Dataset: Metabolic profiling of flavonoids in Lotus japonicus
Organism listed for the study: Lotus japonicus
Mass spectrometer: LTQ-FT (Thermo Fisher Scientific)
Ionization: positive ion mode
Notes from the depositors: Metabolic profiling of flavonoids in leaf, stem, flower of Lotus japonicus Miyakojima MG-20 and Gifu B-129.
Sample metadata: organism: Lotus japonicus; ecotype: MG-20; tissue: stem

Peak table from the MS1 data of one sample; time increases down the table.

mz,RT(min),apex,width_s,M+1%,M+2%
266.2335,0.29,1.9e5,9,-,-
266.2335,0.36,2.0e5,9,-,-
252.2179,0.45,1.6e5,38,-,-
266.2335,0.62,2.0e5,7,14,-
266.2335,0.69,2.0e5,13,-,-
609.2834,0.86,2.2e5,297,-,-
266.2335,0.91,2.0e5,14,-,-
294.2647,0.94,6.5e5,13,-,-
294.2647,1.05,6.3e5,13,-,-
252.2179,1.15,1.4e5,14,-,-
266.2335,1.17,1.9e5,7,-,-
294.2647,1.31,6.3e5,7,-,-
266.2335,1.38,2.0e5,14,-,-
294.2647,1.51,7.6e5,18,14,-
469.3557,1.51,1.7e5,273,-,-
252.2178,1.51,1.6e5,20,-,-
266.2335,1.62,1.8e5,23,-,-
252.2178,1.76,1.4e5,7,-,-
252.2178,1.88,1.4e5,4,11,-
294.2648,1.89,6.2e5,26,-,-
252.2179,1.98,1.4e5,6,-,-
266.2335,2.01,1.9e5,7,-,-
266.2335,2.12,1.8e5,7,-,-
376.0395,2.19,2.9e5,279,-,-
378.0365,2.19,2.7e5,280,-,-
271.1890,2.20,1.4e5,43,-,-
266.2335,2.42,1.9e5,24,-,-
266.2335,2.61,1.7e5,14,-,-
294.2648,2.71,6.3e5,33,16,-
252.2179,2.71,1.4e5,27,13,-
266.2335,3.03,1.7e5,28,-,-
252.2179,3.03,1.3e5,23,-,-
266.2335,3.50,1.7e5,5,-,-
271.1890,3.54,1.3e5,69,-,-
266.2335,3.62,1.7e5,8,-,-
266.2335,3.68,1.7e5,8,-,-
294.2648,3.85,6.2e5,103,15,-
252.2179,3.85,1.4e5,26,-,-
266.2336,4.22,1.8e5,32,14,-
266.2336,4.56,1.7e5,31,-,-
252.2179,4.77,1.3e5,35,-,-
296.9718,4.88,1.4e5,6,-,-
333.1598,4.91,1.5e5,41,-,-
294.2650,4.95,4.4e5,5,-,-
296.9718,4.97,1.8e5,5,-,-
480.9859,5.02,2.0e5,41,17,-
478.9886,5.02,1.7e5,42,-,-
280.9942,5.03,4.7e5,18,-,-
294.2651,5.24,2.4e5,13,-,-
255.9451,5.29,1.6e5,9,-,-
265.0166,5.30,1.9e5,23,-,-
280.9942,5.32,5.8e5,7,-,-
255.9451,5.35,1.8e5,8,-,-
280.9942,5.37,5.9e5,5,9,14
296.9719,5.37,2.7e5,15,7,-
271.1887,5.41,2.3e5,4,-,-
272.1924,5.49,1.5e5,6,-,-
271.1889,5.50,1.0e6,12,13,1
287.1630,5.50,1.7e5,5,13,-
287.1631,5.60,2.8e5,6,-,-
271.1890,5.64,8.3e5,6,-,-
287.1631,5.67,3.5e5,6,-,-
273.1376,5.75,1.3e5,13,14,-
287.1631,5.76,5.1e5,5,10,7
265.1154,5.83,1.4e5,5,-,-
341.0276,5.83,1.3e5,6,-,-
271.1890,5.84,4.9e5,7,12,-
294.2651,5.86,2.1e5,6,14,-
294.2651,6.06,1.8e5,5,-,-
373.0928,6.07,1.5e5,7,9,5
396.2609,6.10,3.0e5,8,19,-
564.2166,6.18,3.6e5,7,20,3
504.1948,6.18,3.3e5,8,17,2
490.1791,6.20,1.9e5,11,16,-
352.2710,6.20,1.9e5,7,18,-
294.2651,6.20,1.9e5,4,-,-
439.1444,6.20,1.4e5,8,14,-
417.1623,6.23,2.9e5,7,14,-
325.1141,6.25,1.0e6,8,12,2
294.2650,6.32,3.7e5,8,-,-
301.1883,6.36,1.8e5,6,14,-
275.1248,6.43,3.2e5,7,9,-
374.1672,6.47,1.4e5,7,13,-
294.2650,6.48,4.7e5,15,15,-
291.0698,6.53,1.5e5,8,8,23
347.0789,6.54,2.2e5,9,12,41
364.2710,6.59,2.7e5,7,18,-
458.1888,6.61,8.2e5,7,18,1
381.0810,6.61,2.6e5,21,12,7
800.3084,6.61,1.5e5,5,33,-
723.2001,6.61,1.5e5,19,27,-
322.1510,6.62,1.8e5,5,12,-
325.1142,6.68,7.4e5,9,12,2
388.1831,6.68,2.0e5,11,14,-
343.1250,6.68,1.8e5,11,12,-
685.2439,6.68,1.5e5,12,26,-
471.2208,6.73,2.2e5,7,20,-
522.2056,6.73,1.5e5,11,20,3
1044.3907,6.76,1.9e5,17,41,13
360.1515,6.78,8.5e5,20,12,2
